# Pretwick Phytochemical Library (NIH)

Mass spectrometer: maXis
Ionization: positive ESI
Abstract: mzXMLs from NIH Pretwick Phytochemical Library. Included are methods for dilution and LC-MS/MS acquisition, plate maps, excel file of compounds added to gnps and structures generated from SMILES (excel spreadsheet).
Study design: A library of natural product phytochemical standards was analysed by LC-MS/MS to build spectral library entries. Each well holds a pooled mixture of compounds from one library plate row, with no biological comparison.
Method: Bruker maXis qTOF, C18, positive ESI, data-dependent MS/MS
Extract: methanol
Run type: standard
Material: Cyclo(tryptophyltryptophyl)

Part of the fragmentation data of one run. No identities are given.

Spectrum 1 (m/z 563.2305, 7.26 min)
ProductMz,Abund %
118.146,60
136.123,90
139.081,100
163.110,81
173.082,89
240.230,81
281.287,56
296.892,65
309.316,77
336.980,60
364.926,56
407.464,71
414.788,56
434.887,73
543.378,96
560.373,67
561.406,67
561.448,85

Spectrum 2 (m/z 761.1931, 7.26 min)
ProductMz,Abund %
184.067,41
217.916,35
226.157,48
234.109,36
252.104,38
261.104,34
265.963,51
270.301,38
314.113,40
316.122,100
317.136,54
341.871,34
343.124,42
385.192,48
413.209,42
421.241,34
650.408,47
758.496,35

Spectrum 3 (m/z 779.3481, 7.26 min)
ProductMz,Abund %
180.117,94
184.887,83
200.952,79
223.061,94
338.117,100
346.779,85
370.782,83
386.172,79
399.207,98
412.776,77
422.828,94
439.147,81
570.862,77
606.886,77
693.695,79
722.740,94
729.389,83
737.318,87

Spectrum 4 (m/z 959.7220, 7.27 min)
ProductMz,Abund %
158.960,30
184.892,32
226.949,100
246.108,29
250.905,30
265.918,29
278.945,37
301.111,32
305.162,38
338.941,43
357.178,34
371.162,30
402.238,33
490.265,30
569.380,38
637.736,44
784.922,36
916.676,34

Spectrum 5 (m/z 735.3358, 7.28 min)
ProductMz,Abund %
184.889,95
215.067,66
235.097,67
236.093,70
290.131,59
316.208,67
382.232,66
384.793,62
450.029,69
485.872,85
505.286,66
525.212,69
561.358,100
601.486,59
666.480,59
673.445,61
679.465,62
733.472,89

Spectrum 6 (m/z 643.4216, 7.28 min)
ProductMz,Abund %
109.135,25
121.010,19
123.008,20
135.011,22
137.007,18
138.006,19
141.164,19
171.015,22
184.879,20
240.885,21
249.985,21
266.977,21
311.297,30
391.307,20
402.821,21
606.371,18
607.886,26
641.429,100

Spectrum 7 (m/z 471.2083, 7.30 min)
ProductMz,Abund %
116.055,66
125.942,61
172.112,100
184.888,49
196.981,64
209.090,75
215.035,71
218.940,69
242.850,63
254.188,53
289.145,80
331.044,56
353.827,46
384.972,51
414.743,59
440.659,69

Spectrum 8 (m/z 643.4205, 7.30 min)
ProductMz,Abund %
118.998,21
121.016,45
133.087,16
137.009,28
140.078,18
153.002,22
184.884,16
283.256,17
284.272,16
373.346,16
452.968,17
518.302,17
606.397,21
606.857,17
606.891,21
607.406,36
640.906,17
641.431,100

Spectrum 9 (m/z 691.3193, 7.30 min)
ProductMz,Abund %
129.985,68
227.221,70
240.017,93
252.874,82
264.084,70
291.872,77
301.135,77
309.278,71
343.002,89
352.798,68
373.904,75
378.846,86
401.927,73
600.325,68
605.427,100
618.092,91
662.908,71
687.973,73

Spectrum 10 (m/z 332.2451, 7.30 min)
ProductMz,Abund %
203.303,15
213.153,46
219.730,43
240.270,100
315.182,41

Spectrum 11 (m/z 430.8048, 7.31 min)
ProductMz,Abund %
126.980,51
158.964,56
182.900,38
195.060,54
212.106,28
226.951,26
260.860,24
311.290,100
312.300,100
312.865,9
329.799,10
358.187,10
383.357,38
428.288,30
428.325,14

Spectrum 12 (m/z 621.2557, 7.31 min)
ProductMz,Abund %
128.954,84
242.949,71
265.136,67
283.286,84
289.135,65
311.315,82
323.913,65
345.236,67
368.815,69
370.376,98
437.202,87
584.385,67
584.904,100
586.315,82
618.438,93
619.398,73
619.431,67
619.466,82

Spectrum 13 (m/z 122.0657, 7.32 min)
ProductMz,Abund %
106.062,32
107.077,100
120.081,38

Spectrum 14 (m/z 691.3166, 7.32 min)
ProductMz,Abund %
184.884,46
215.175,51
216.859,34
217.109,51
221.139,60
226.957,47
241.054,58
269.082,52
307.181,55
311.302,72
336.826,42
342.899,35
374.223,49
426.326,41
530.035,47
565.278,48
569.327,39
689.518,100

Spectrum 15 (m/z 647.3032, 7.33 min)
ProductMz,Abund %
158.850,68
190.126,78
209.070,68
225.108,88
265.966,82
266.184,68
280.269,68
308.743,95
332.229,83
373.300,63
378.227,100
392.312,83
561.127,70
561.380,82
619.716,63
633.260,65
644.453,68
644.902,67

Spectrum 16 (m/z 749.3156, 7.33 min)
ProductMz,Abund %
132.983,77
184.888,89
185.886,63
227.197,58
269.866,58
347.985,61
360.269,53
365.265,61
371.215,63
403.852,55
409.165,55
415.972,84
451.203,82
459.296,55
477.864,100
517.758,63
746.544,53
746.609,77

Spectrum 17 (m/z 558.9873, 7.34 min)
ProductMz,Abund %
158.978,96
200.873,100
200.992,75
249.187,80
269.876,85
281.056,62
308.243,75
344.814,62
363.187,71
446.476,69
492.311,60
495.576,75
500.381,73
544.441,76
551.266,84
556.282,69
556.343,71
557.338,76

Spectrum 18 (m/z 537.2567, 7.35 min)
ProductMz,Abund %
117.099,44
124.072,42
147.067,48
164.920,51
181.190,39
184.890,54
186.090,39
200.867,47
223.070,43
224.064,40
229.003,51
266.860,42
285.011,100
299.063,45
300.052,42
301.059,39
355.062,55
356.084,44

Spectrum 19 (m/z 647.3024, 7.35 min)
ProductMz,Abund %
121.017,73
132.986,61
137.010,100
171.017,61
172.021,68
186.884,73
199.114,65
258.147,59
258.874,88
266.951,70
287.864,73
307.942,58
392.296,68
407.223,76
559.130,67
581.107,62
584.398,64
645.347,65

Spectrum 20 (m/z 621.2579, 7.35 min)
ProductMz,Abund %
129.983,66
148.934,64
175.948,64
233.087,53
233.221,64
233.917,73
247.246,50
374.728,60
423.159,93
447.208,69
506.288,56
515.235,61
545.398,50
568.676,53
584.372,100
584.860,53
584.904,59
591.323,76

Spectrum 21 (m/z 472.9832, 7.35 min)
ProductMz,Abund %
116.053,41
117.052,45
133.988,36
172.112,38
173.129,45
174.110,18
184.889,29
200.859,33
223.064,28
229.006,36
243.238,30
252.882,26
274.064,32
404.228,26
458.163,21
470.181,22
471.329,100

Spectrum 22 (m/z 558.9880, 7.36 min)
ProductMz,Abund %
134.997,57
182.895,55
184.895,100
199.167,62
218.919,55
227.032,62
284.262,59
352.776,55
357.159,84
376.344,74
377.225,57
385.179,64
424.274,90
525.331,67
555.888,57
556.352,72
556.442,55
557.301,74

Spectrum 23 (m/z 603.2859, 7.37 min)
ProductMz,Abund %
129.987,24
156.987,34
164.997,30
179.002,100
180.000,23
184.889,24
187.148,26
216.918,27
226.954,40
233.185,32
284.004,24
286.808,24
295.180,32
307.939,28
357.137,23
518.361,29
600.383,26
601.457,24

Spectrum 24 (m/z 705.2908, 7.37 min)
ProductMz,Abund %
160.084,66
191.116,75
226.956,61
252.870,64
321.164,80
346.272,62
353.277,77
411.148,79
416.269,75
442.064,88
481.390,61
545.375,100
546.119,68
572.075,62
595.502,84
640.408,89
659.459,71
670.375,62

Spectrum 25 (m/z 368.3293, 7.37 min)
ProductMz,Abund %
184.891,100
210.096,82
237.974,74
256.264,72
266.158,94
295.146,76

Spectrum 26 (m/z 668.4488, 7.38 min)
ProductMz,Abund %
157.012,21
175.951,20
185.889,23
200.095,22
283.261,66
284.262,22
303.807,21
311.290,100
312.298,36
358.356,21
378.819,22
404.224,20
439.189,21
441.311,19
589.432,20
590.418,20
603.572,20
666.572,20

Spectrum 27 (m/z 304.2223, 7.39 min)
ProductMz,Abund %
149.077,23
153.067,11
212.235,100
214.055,18
214.982,10
240.993,5
241.246,46
275.185,31
286.131,22
287.128,50

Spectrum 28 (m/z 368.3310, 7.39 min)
ProductMz,Abund %
101.065,71
107.087,80
135.891,71
158.963,62
184.889,43
200.115,93
251.984,16
285.011,71
287.145,64
292.110,18
324.320,93
338.176,100
366.198,48

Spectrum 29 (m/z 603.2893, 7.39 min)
ProductMz,Abund %
135.002,85
146.075,83
166.093,88
179.000,67
184.889,68
185.076,72
194.993,82
213.005,83
263.864,75
314.131,63
512.762,70
517.366,98
518.393,67
542.345,68
562.368,83
572.366,68
594.172,75
600.876,100

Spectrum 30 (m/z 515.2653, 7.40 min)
ProductMz,Abund %
111.084,94
143.017,77
182.895,98
229.223,94
248.128,78
252.879,94
257.030,73
259.114,77
269.820,73
284.249,73
301.208,82
341.026,100
344.999,75
372.163,67
406.199,71
420.221,88
487.264,96
513.344,86

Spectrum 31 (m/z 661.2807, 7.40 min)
ProductMz,Abund %
184.890,100
185.895,68
213.104,56
250.174,82
311.308,67
325.279,95
371.158,61
373.262,98
378.738,67
420.307,56
479.340,74
489.186,56
495.244,70
514.440,75
528.927,60
580.758,60
637.399,77
659.408,63

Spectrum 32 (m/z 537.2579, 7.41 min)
ProductMz,Abund %
184.887,78
197.976,82
202.901,64
213.110,100
238.989,96
276.025,91
278.175,65
278.899,71
282.281,69
288.131,71
301.215,71
303.145,76
359.031,80
361.218,85
369.209,75
414.286,80
473.450,69
505.264,89

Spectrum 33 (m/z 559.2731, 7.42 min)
ProductMz,Abund %
129.994,28
149.141,40
176.091,26
184.898,27
239.127,27
254.906,33
258.880,26
279.128,25
299.835,24
301.213,100
302.211,51
345.066,26
364.011,24
375.303,28
429.414,27
469.449,26
510.795,28
555.799,26

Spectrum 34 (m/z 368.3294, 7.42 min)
ProductMz,Abund %
124.079,100
184.887,22
200.862,96
228.745,10
294.131,76
327.163,82
347.058,94

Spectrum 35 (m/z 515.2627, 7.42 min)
ProductMz,Abund %
99.864,62
106.862,82
115.023,62
140.144,63
173.132,73
175.959,70
176.109,72
205.986,100
208.935,72
240.239,62
257.253,97
276.782,58
317.180,62
344.186,82
399.270,73
426.972,70
455.173,87
481.360,77

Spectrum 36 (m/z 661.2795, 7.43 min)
ProductMz,Abund %
130.164,93
184.884,65
185.895,69
213.005,84
222.907,78
226.954,91
240.079,64
275.241,89
301.216,84
302.214,69
309.807,84
320.861,65
371.127,84
371.879,67
392.215,69
402.330,95
448.291,75
657.458,100

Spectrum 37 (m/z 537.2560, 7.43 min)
ProductMz,Abund %
139.079,67
147.089,96
170.006,62
173.122,79
175.054,69
252.873,67
255.049,81
283.267,94
284.954,50
293.139,60
307.157,73
325.768,60
371.212,83
408.795,58
423.188,52
496.325,90
531.574,83
535.410,100

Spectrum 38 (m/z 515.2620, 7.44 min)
ProductMz,Abund %
107.087,76
119.013,66
137.026,91
143.017,71
147.077,81
174.941,91
176.019,66
184.895,81
185.117,74
187.066,100
195.213,76
237.137,67
240.931,91
285.209,78
292.910,64
294.121,78
303.142,83
515.267,64

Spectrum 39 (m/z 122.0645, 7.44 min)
ProductMz,Abund %
106.065,100
107.070,26

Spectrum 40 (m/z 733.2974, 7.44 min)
ProductMz,Abund %
217.094,68
221.048,65
231.026,76
251.091,66
261.079,91
279.082,68
283.267,68
289.829,74
297.105,72
362.213,75
406.208,62
454.257,69
475.332,65
562.346,76
623.398,63
673.433,99
673.466,100
698.501,63

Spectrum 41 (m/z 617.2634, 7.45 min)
ProductMz,Abund %
185.082,95
226.041,84
226.954,89
269.866,84
271.015,73
301.205,79
302.117,68
309.313,100
310.968,77
338.066,68
418.359,64
550.416,79
574.821,96
577.338,66
582.342,73
584.380,100
609.685,80
614.585,73

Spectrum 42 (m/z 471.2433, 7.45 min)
ProductMz,Abund %
105.959,51
116.055,55
117.054,46
129.987,50
135.002,51
158.934,43
172.116,100
173.117,48
184.884,44
197.053,48
232.884,60
255.965,41
261.104,56
262.205,40
268.003,37
294.965,39
347.763,49
413.266,52

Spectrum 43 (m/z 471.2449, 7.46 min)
ProductMz,Abund %
116.053,30
118.049,32
172.112,100
173.124,30
184.880,35
195.984,33
227.200,28
250.064,27
252.029,38
258.218,28
294.230,35
306.133,28
362.255,29
382.322,32
387.789,41
409.926,28
425.201,28
433.027,49

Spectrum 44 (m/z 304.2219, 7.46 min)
ProductMz,Abund %
162.902,42
212.235,100
214.242,45
233.939,5
269.118,46
274.113,18
288.161,54
302.242,15

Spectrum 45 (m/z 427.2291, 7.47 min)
ProductMz,Abund %
95.086,62
111.119,79
158.963,74
184.892,47
185.892,100
226.945,66
250.083,81
302.117,53
311.300,67
311.993,17
312.303,33
362.043,55
362.763,55
385.191,52
387.248,22
423.102,28
425.308,55

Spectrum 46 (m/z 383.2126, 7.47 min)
ProductMz,Abund %
143.140,100
166.080,62
202.895,46
234.137,64
256.207,60
301.080,68
324.325,52
337.185,90

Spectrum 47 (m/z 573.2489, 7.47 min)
ProductMz,Abund %
96.923,69
96.974,69
131.085,69
162.098,69
193.014,65
208.875,76
243.139,82
243.163,80
282.808,76
363.153,67
376.217,89
433.229,96
496.334,100
507.825,65
525.682,78
553.858,65
570.077,65
571.647,75

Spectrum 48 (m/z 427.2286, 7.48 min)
ProductMz,Abund %
121.960,68
186.117,20
188.826,49
233.115,53
264.867,63
311.290,63
313.200,68
385.179,56
396.154,100
403.053,53
406.213,8
425.283,46
425.373,97

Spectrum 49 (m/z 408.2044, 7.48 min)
ProductMz,Abund %
113.094,9
117.993,21
144.984,42
166.075,27
178.117,34
184.881,29
192.133,38
221.182,28
227.143,32
250.175,100
284.786,31
297.170,39
321.139,33
339.275,32
341.169,12
405.201,27
406.252,27

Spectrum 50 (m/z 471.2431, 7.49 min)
ProductMz,Abund %
116.053,100
128.144,71
134.999,39
142.042,65
172.118,74
173.077,92
184.892,71
193.978,84
194.877,55
207.878,57
267.091,45
279.893,47
292.866,80
300.224,49
317.700,59
415.279,67
427.276,63
454.749,20

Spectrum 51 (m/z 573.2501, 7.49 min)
ProductMz,Abund %
243.943,56
303.936,76
335.076,74
371.173,65
439.081,74
468.393,74
474.464,80
503.352,61
516.844,78
526.842,76
527.384,65
530.324,82
540.353,70
540.488,100
569.864,35
570.325,80
570.382,50
571.400,82

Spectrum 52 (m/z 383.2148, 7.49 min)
ProductMz,Abund %
212.231,92
224.878,100
246.902,72
278.998,77
307.871,13
316.814,21
375.889,85

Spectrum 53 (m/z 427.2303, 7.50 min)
ProductMz,Abund %
134.016,67
145.061,84
158.961,100
159.089,65
162.938,62
184.881,76
189.009,82
223.885,69
284.138,75
311.292,60
314.221,9
316.106,80
369.287,9
393.090,9
406.769,9
410.442,69
424.483,65
425.497,62

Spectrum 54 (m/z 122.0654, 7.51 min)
ProductMz,Abund %
106.062,100
107.073,66
108.061,31

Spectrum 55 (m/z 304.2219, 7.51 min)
ProductMz,Abund %
121.017,48
161.060,33
202.989,34
208.082,35
212.236,100
215.230,50
232.083,26
243.120,21
252.136,17
262.134,25

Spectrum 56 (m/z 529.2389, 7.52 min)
ProductMz,Abund %
133.025,61
143.019,52
172.923,54
184.887,65
185.889,100
193.050,59
219.117,62
226.951,49
323.867,70
342.266,49
383.790,49
398.976,49
399.795,72
400.396,83
485.368,52
489.309,49
520.811,62
526.363,64

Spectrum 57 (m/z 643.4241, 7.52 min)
ProductMz,Abund %
118.994,26
121.016,78
122.013,29
137.019,25
153.001,100
283.287,23
298.176,27
312.250,22
312.289,23
371.168,41
373.295,35
384.063,24
392.294,33
442.244,28
575.413,30
640.447,33
641.450,26
641.698,23

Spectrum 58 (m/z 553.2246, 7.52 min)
ProductMz,Abund %
103.074,41
115.961,34
184.887,42
192.998,34
197.970,48
241.135,49
298.345,62
324.143,47
338.081,39
385.152,33
435.195,42
461.672,39
516.270,42
518.865,47
550.621,100
550.701,46
551.360,44
551.627,41

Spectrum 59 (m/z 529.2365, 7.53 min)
ProductMz,Abund %
128.950,66
193.053,62
217.881,52
238.936,60
301.142,74
301.184,79
375.206,62
408.199,66
412.384,81
426.741,86
443.303,57
479.227,67
487.330,100
488.108,97
494.265,67
496.307,66
526.289,72
527.335,79

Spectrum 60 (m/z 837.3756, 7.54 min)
ProductMz,Abund %
131.994,65
156.990,88
158.966,78
165.048,65
176.061,77
228.943,83
362.912,86
388.997,75
398.225,100
469.841,66
483.178,69
522.325,88
537.402,69
562.420,71
732.414,69
803.921,74
833.923,83
834.711,65

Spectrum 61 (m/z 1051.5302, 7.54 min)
ProductMz,Abund %
156.945,5
200.944,7
216.924,7
226.954,11
343.201,6
369.190,5
377.426,5
388.862,8
394.018,6
401.943,5
402.885,5
452.273,5
480.945,6
537.395,100
538.394,32
539.398,20
539.470,5
921.019,5

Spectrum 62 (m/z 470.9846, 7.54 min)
ProductMz,Abund %
116.049,46
129.985,38
172.113,100
173.114,24
184.881,43
200.062,31
212.242,37
225.903,37
268.035,38
289.077,47
289.910,31
304.061,19
307.150,28
315.165,35
452.405,26
463.264,30

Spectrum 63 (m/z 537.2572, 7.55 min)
ProductMz,Abund %
105.000,85
129.987,71
146.053,60
155.974,73
158.968,87
197.973,58
201.025,84
238.792,64
244.061,95
245.125,100
290.002,65
369.235,71
371.169,73
385.188,69
403.296,58
533.652,87
535.285,75
535.316,71

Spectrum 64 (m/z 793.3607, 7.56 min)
ProductMz,Abund %
172.120,86
201.870,84
221.083,100
226.945,82
252.882,82
260.828,86
309.922,73
339.066,76
361.123,86
371.158,84
374.335,73
432.405,71
537.406,78
539.396,88
623.398,82
665.658,78
775.798,73
791.017,76

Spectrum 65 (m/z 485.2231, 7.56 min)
ProductMz,Abund %
170.934,100
330.194,56
340.148,58
351.174,58
351.872,11
385.238,27
402.761,53
457.333,84
471.317,80
473.909,76
481.286,93
482.653,64
483.516,62

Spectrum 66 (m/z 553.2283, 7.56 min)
ProductMz,Abund %
117.967,21
129.068,22
199.100,23
213.020,23
222.141,23
244.839,29
244.917,19
252.879,23
290.823,23
311.294,19
358.748,29
414.824,19
545.956,22
550.406,19
550.556,30
550.627,100
551.397,23
551.641,18

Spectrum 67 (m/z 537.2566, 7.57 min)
ProductMz,Abund %
111.124,76
123.112,94
128.937,80
184.889,66
265.065,84
305.158,64
312.331,64
329.135,68
344.766,100
363.795,76
369.196,68
394.144,72
409.765,80
435.411,98
451.931,68
458.133,68
533.298,78
535.320,78

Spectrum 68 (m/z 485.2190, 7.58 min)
ProductMz,Abund %
102.949,98
172.115,81
173.153,95
193.843,12
211.136,98
228.188,79
229.784,64
415.924,33
423.369,60
443.136,48
482.514,33
483.261,100
483.445,45

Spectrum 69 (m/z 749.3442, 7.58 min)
ProductMz,Abund %
109.102,78
184.884,63
211.122,66
235.119,57
241.927,85
252.878,58
255.230,62
324.802,57
339.847,65
379.285,100
434.925,72
466.796,66
531.379,74
536.972,72
537.397,62
599.443,65
695.416,65
709.972,78

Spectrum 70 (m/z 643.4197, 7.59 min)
ProductMz,Abund %
121.015,65
123.008,54
135.122,40
137.008,100
153.037,45
171.016,51
202.983,42
229.962,46
283.266,62
284.266,40
322.168,47
371.178,42
391.298,40
537.392,40
539.396,39
610.914,45
640.406,39
641.330,65

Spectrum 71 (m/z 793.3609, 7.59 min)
ProductMz,Abund %
197.005,51
217.047,53
225.048,48
226.954,96
244.114,57
244.939,52
252.889,100
303.943,55
320.858,46
363.275,48
372.175,43
438.189,43
463.320,59
528.804,52
658.050,46
705.556,43
778.551,47
791.570,64

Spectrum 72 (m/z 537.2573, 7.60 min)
ProductMz,Abund %
129.985,91
165.122,96
200.952,89
212.956,65
236.959,91
263.328,100
274.799,65
282.189,76
284.326,78
345.103,78
356.772,74
369.196,100
370.200,74
371.158,76
371.192,67
439.494,78
535.129,80
535.405,70

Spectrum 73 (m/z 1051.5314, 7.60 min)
ProductMz,Abund %
537.393,100
538.396,31
539.395,12

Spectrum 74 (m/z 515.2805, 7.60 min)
ProductMz,Abund %
115.022,39
133.036,37
135.078,28
136.926,31
143.016,100
145.020,29
155.103,31
221.095,30
249.196,25
269.245,30
273.178,28
381.305,39
382.220,26
382.306,29
385.277,30
419.214,26
485.254,38
513.362,29
